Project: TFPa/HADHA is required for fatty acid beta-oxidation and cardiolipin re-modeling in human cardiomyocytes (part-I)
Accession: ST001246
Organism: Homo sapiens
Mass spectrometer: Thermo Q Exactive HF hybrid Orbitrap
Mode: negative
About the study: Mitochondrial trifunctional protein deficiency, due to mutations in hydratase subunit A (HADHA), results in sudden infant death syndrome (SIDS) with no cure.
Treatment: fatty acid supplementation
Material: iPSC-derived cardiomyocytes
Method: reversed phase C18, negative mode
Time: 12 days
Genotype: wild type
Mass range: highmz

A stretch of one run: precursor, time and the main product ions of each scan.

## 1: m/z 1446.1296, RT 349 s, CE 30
Big peaks (over 30%) | 255.2335,281.2495,304.2405,700.5286
Mid-size peaks (5 to 30%) | 79.9240,199.7795,436.0475,579.9194,710.8734,1359.9650

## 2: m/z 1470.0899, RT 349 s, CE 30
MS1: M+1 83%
Big peaks (over 30%) | 255.2328,281.2491,283.2646,304.2514,305.2484,700.5306,768.5538
Mid-size peaks (5 to 30%) | 232.7542,351.9692,392.9759,711.9012

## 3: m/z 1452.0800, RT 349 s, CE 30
Big peaks (over 30%) | 255.2337,281.2486,303.2332,304.2367,700.5294,750.5452
Mid-size peaks (5 to 30%) | 86.9198,124.8641,172.8164,228.0818,331.2648,464.3141,712.2072,1168.7605

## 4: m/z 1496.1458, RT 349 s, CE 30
Big peaks (over 30%) | 255.2329,281.2487,700.5275
Mid-size peaks (5 to 30%) | 138.8318,150.0296,153.8374,195.2149,280.1100,304.2452,710.9034,750.5421,856.8351,1445.4224
Small peaks (up to 5%) | 409.4376

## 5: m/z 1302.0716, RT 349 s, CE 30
Big peaks (over 30%) | 303.2328,304.2509,750.5451
Mid-size peaks (5 to 30%) | 133.1057,196.0396,451.4416,464.3139,660.4291,710.8560

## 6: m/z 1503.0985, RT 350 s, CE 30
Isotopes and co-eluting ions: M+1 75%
Big peaks (over 30%) | 303.2328,750.5499,751.5466
Mid-size peaks (5 to 30%) | 78.9575,147.3518,304.2303,304.2649,322.2842,393.5469,395.0337,464.3131,530.0728,616.5601,660.6703,996.2230
Small peaks (up to 5%) | 72.0965,72.3371,177.7009,184.5943,472.5220

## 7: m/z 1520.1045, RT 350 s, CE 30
Big peaks (over 30%) | 303.2339,305.2482,750.5456
Mid-size peaks (5 to 30%) | 78.9576,102.1977,121.2362,155.2507,202.4122,283.2653,304.2628,710.9623,768.5532,1359.2081

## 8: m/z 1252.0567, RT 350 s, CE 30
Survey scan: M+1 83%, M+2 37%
Big peaks (over 30%) | 255.2326,281.2486,700.5297
Mid-size peaks (5 to 30%) | 304.2338,436.2853

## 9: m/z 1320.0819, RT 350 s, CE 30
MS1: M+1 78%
Big peaks (over 30%) | 304.2457,305.2473
Mid-size peaks (5 to 30%) | 82.9150,283.2653,696.1264,768.5518

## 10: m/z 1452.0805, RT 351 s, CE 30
Big peaks (over 30%) | 281.2486,303.2328,700.5315,750.5450
Mid-size peaks (5 to 30%) | 78.9577,140.0104,196.0366,255.2326,259.2428,436.2838,464.3159
Small peaks (up to 5%) | 304.2643,446.3009

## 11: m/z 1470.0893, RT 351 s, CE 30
Big peaks (over 30%) | 281.2490,304.2534,305.2480,768.5549
Mid-size peaks (5 to 30%) | 166.0218,283.2643,304.2162,471.8372,700.5317

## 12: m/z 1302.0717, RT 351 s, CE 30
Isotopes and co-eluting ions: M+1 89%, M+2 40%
Big peaks (over 30%) | 303.2333,750.5453
Mid-size peaks (5 to 30%) | 259.2427,464.3114
Small peaks (up to 5%) | 304.2273,304.2667,712.4452

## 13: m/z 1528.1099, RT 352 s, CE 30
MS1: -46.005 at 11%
Big peaks (over 30%) | 303.2312,304.2336,329.2469,750.5402
Mid-size peaks (5 to 30%) | 86.0629,87.1945,123.3011,304.2686,653.5506,710.8576,776.5599,1408.6178

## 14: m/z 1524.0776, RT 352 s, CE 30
Big peaks (over 30%) | 303.2326
Mid-size peaks (5 to 30%) | 74.8565,130.3442,261.9598,273.7464,304.2275,523.5651,556.8691,710.8809,750.5381,824.4684,920.5856,1067.6608

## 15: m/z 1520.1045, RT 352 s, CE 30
Big peaks (over 30%) | 283.2648,303.2328,305.2491,750.5448,768.5623
Mid-size peaks (5 to 30%) | 84.1316,90.2681,143.3375,304.2638

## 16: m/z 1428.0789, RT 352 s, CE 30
Big peaks (over 30%) | 281.2488
Mid-size peaks (5 to 30%) | 133.9481,255.2304,303.2343,304.2272,304.2638,401.3629,700.5245,710.9261

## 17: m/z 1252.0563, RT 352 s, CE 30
Big peaks (over 30%) | 281.2490,304.2300
Mid-size peaks (5 to 30%) | 72.8902,100.1127,340.1530,546.2504,679.1884

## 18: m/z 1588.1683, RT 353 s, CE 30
Big peaks (over 30%) | 303.2329,304.2346,750.5465
Mid-size peaks (5 to 30%) | 79.4939,85.4786,118.3774,235.8498,244.0563,409.6732,416.8314,428.5703,641.7774,710.9134,751.5538

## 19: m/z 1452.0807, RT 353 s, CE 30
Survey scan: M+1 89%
Big peaks (over 30%) | 281.2487,303.2327,700.5269,750.5448
Mid-size peaks (5 to 30%) | 78.9578,196.0367,255.2335,304.2280,304.2679,464.3145
Small peaks (up to 5%) | 183.2180,200.2560,246.9534,425.7726,430.9421,1100.1215,1208.2675

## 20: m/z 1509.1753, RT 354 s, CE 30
Big peaks (over 30%) | 303.2329,750.5406
Mid-size peaks (5 to 30%) | 76.1810,78.2100,78.9579,102.3876,117.2336,140.9425,181.1239,304.2646,401.7028,464.3160,657.9230,1015.0842,1193.1012,1207.4977

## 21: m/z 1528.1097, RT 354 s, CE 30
Big peaks (over 30%) | 303.2325,304.2437,329.2497
Mid-size peaks (5 to 30%) | 149.6558,259.2437,446.3018,464.3163,712.4559,742.7184,750.5444,776.5584
Small peaks (up to 5%) | 78.9578,83.5851,136.7059,171.2174,176.3322,218.6509,260.7386,272.3369,443.7735

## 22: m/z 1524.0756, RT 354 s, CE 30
Big peaks (over 30%) | 303.2328,750.5468
Mid-size peaks (5 to 30%) | 89.8106,98.9958,118.1616,139.8128,271.3562,278.8041,304.2330,304.2706,444.2271,1215.7078

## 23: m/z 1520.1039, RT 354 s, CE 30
Big peaks (over 30%) | 97.5598,106.8786,113.7614,120.0968,156.8244,283.2642,303.2321,304.2237,304.2640,305.2479,523.5978,712.5384,1165.0310,1241.6781,1376.8041

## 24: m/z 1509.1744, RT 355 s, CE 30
Big peaks (over 30%) | 303.2326,304.2420,750.5420
Mid-size peaks (5 to 30%) | 93.3458,127.9253,239.5277,265.3838,293.2298,464.3111,468.2838,545.5655,712.3340

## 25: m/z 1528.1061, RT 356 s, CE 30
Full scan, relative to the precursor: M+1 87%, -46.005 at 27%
Big peaks (over 30%) | 72.4906,105.4138,159.0122,188.0144,189.6059,210.1579,303.2329,304.2643,441.7625,712.6563,837.6419

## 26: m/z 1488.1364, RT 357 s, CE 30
Big peaks (over 30%) | 281.2489,726.5430
Mid-size peaks (5 to 30%) | 279.2326,304.2590,307.2663,328.8490,712.4236
Small peaks (up to 5%) | 328.8058,402.1703

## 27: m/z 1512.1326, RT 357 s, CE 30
Big peaks (over 30%) | 303.2337,304.2594,750.5371
Mid-size peaks (5 to 30%) | 76.4955,97.5925,112.5510,224.4848,259.2423,281.4310,464.3154,490.7825,514.9247,710.8401,710.9662,960.3521,1258.1006,1373.8523

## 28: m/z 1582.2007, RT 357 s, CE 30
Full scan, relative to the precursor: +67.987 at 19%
Big peaks (over 30%) | 255.2336,304.2261,746.5676
Mid-size peaks (5 to 30%) | 71.3755,108.5610,112.5286,121.2339,266.1446,283.2652,316.6913,410.3807,597.8673,622.1371,710.9123

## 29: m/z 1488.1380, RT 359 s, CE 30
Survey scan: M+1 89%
Big peaks (over 30%) | 279.2330,726.5425
Mid-size peaks (5 to 30%) | 118.8754,156.8324,281.2481,304.2597,419.7146,429.3796,874.6384,1285.2286

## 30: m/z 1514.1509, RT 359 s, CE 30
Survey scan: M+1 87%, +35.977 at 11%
Big peaks (over 30%) | 279.2323,726.5434
Mid-size peaks (5 to 30%) | 82.8595,185.3749,249.8618,281.2460,303.2333,304.2289,304.2689,395.0421,416.3452,491.9004,617.8326,712.3987,722.7265,752.5694

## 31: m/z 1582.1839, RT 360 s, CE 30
Big peaks (over 30%) | 283.2642,304.2295,331.2632,794.5773
Mid-size peaks (5 to 30%) | 76.2575,115.9360,124.3980,129.1681,154.8372,156.9458,255.2327,304.2698,713.0243,1208.6681,1348.6646

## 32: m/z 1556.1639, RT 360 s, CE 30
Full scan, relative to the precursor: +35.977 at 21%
Big peaks (over 30%) | 283.2652,304.2392,305.2483,331.2647,768.5553
Mid-size peaks (5 to 30%) | 104.3100,107.4301,131.9132,140.0539,222.9389,335.0888,629.6888,713.6473,774.5564,794.5714

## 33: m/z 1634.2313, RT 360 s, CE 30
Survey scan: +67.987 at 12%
Big peaks (over 30%) | 281.2478,772.5854
Mid-size peaks (5 to 30%) | 80.5262,166.7799,245.4917,283.2644,304.2274,304.2619,587.9774,710.9251,1125.5560

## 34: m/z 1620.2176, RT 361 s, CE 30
Big peaks (over 30%) | 281.2476,304.2311,772.5854
Mid-size peaks (5 to 30%) | 90.7284,104.3639,174.2347,279.1016,283.2641,306.3365,522.5235,713.5015,773.5949,1534.1185

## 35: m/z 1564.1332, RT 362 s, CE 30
Big peaks (over 30%) | 304.2514,305.2502
Mid-size peaks (5 to 30%) | 125.6176,160.3230,283.2641,331.2648,333.7430,1130.9636,1327.5399

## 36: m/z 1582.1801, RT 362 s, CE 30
Big peaks (over 30%) | 283.2630,331.2639,794.5771,795.5718
Mid-size peaks (5 to 30%) | 109.2223,110.1865,196.0373,284.2684,304.2365,332.2689,523.6038
Small peaks (up to 5%) | 354.6299,664.0905

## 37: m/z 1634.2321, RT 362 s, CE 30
Big peaks (over 30%) | 281.2490,283.2645
Mid-size peaks (5 to 30%) | 282.2517,304.2445,712.7924,772.5862,773.5924
Small peaks (up to 5%) | 73.8418,102.2069,124.6379,139.3449,181.5623,194.2132,284.2715,592.2285,625.3317,672.7570,817.2729

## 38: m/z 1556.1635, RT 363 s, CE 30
Big peaks (over 30%) | 283.2646,305.2489,768.5545
Mid-size peaks (5 to 30%) | 304.2348,304.2682,656.8956,710.8606
Small peaks (up to 5%) | 99.7658,102.6529,139.3728,158.0793,480.3094,782.6277,824.1580

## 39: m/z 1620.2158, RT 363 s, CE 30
Big peaks (over 30%) | 281.2482,283.2654,772.5867
Mid-size peaks (5 to 30%) | 76.8507,84.1882,115.1771,140.7164,304.2354,322.0854
Small peaks (up to 5%) | 109.0345

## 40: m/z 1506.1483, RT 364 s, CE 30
Big peaks (over 30%) | 269.2488,718.5364
Mid-size peaks (5 to 30%) | 255.2330,304.2597
Small peaks (up to 5%) | 79.6627,96.4545,175.5724,340.0478,385.5934,472.2801,1109.0670,1494.3916

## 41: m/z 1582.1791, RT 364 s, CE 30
Big peaks (over 30%) | 283.2638,331.2646,794.5710
Mid-size peaks (5 to 30%) | 76.4340,102.0372,127.3872,127.7890,130.0927,132.1399,134.8138,142.6116,172.3484,196.0391,236.0830,304.2386,305.2490,480.3082,548.2054,1025.1033,1451.1648,1484.3217
Small peaks (up to 5%) | 166.3254

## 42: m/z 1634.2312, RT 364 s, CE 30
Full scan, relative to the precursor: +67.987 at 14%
Big peaks (over 30%) | 281.2487,283.2652,772.5883
Mid-size peaks (5 to 30%) | 106.3336,262.2404,304.2293,304.2705,394.1172,713.5865,885.0291,1246.3406

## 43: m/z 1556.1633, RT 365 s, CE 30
Big peaks (over 30%) | 283.2647,304.2545,305.2492,768.5623
Mid-size peaks (5 to 30%) | 95.0501,115.7596,178.9332,203.3006,324.0783,345.2961,458.8232,731.9357,1071.8480

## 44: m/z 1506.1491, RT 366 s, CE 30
Big peaks (over 30%) | 269.2487,718.5415
Mid-size peaks (5 to 30%) | 202.5497,304.2354,711.7388,1449.9384
Small peaks (up to 5%) | 70.8694,100.7700,244.8445,519.5999,605.0248

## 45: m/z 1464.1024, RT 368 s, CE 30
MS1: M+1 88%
Big peaks (over 30%) | 269.2486,281.2480,283.2646,304.2470,744.5577
Mid-size peaks (5 to 30%) | 190.0368,394.8352,718.5380,1212.7900

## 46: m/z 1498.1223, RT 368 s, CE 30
Big peaks (over 30%) | 281.2483,333.2807,744.5554,752.5588
Mid-size peaks (5 to 30%) | 99.0917,283.2611,304.2629,305.2496,529.6260,712.1698,858.3169

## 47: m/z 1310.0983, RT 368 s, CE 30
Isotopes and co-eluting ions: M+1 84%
Big peaks (over 30%) | 281.2487,283.2641
Mid-size peaks (5 to 30%) | 304.2316,473.1330,477.5660,744.5543,1153.3549

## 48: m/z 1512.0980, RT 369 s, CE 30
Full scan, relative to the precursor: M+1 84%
Big peaks (over 30%) | 281.2484,283.2627
Mid-size peaks (5 to 30%) | 304.2453,711.0854,744.5536
Small peaks (up to 5%) | 78.0027,81.7018,91.3517,107.5964,125.1432,141.4460,143.2109,185.6061,211.0142,220.1280,465.2266,640.1893,684.1198,1244.1332

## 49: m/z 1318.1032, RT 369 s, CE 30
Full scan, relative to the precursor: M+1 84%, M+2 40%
Big peaks (over 30%) | 304.2517,333.2798,752.5609
Mid-size peaks (5 to 30%) | 73.9173,166.1601,236.1206,258.8289,283.9544,305.2473,711.0953,1095.1992

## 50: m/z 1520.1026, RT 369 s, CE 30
Big peaks (over 30%) | 281.2484,304.2576,333.2798
Mid-size peaks (5 to 30%) | 94.0944,94.5466,105.7474,142.0419,283.2639,353.3282,682.7656,710.8527,744.5636,752.5632,838.9453

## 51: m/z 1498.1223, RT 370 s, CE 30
Big peaks (over 30%) | 281.2488,283.2641,333.2803,752.5593
Mid-size peaks (5 to 30%) | 304.2254,304.2658,436.2814,744.5550
Small peaks (up to 5%) | 78.9577,147.8079,156.9235,239.2410,305.2492,314.7114,324.6637,333.3228,603.7786,627.9893,642.1028,710.8624,729.2538
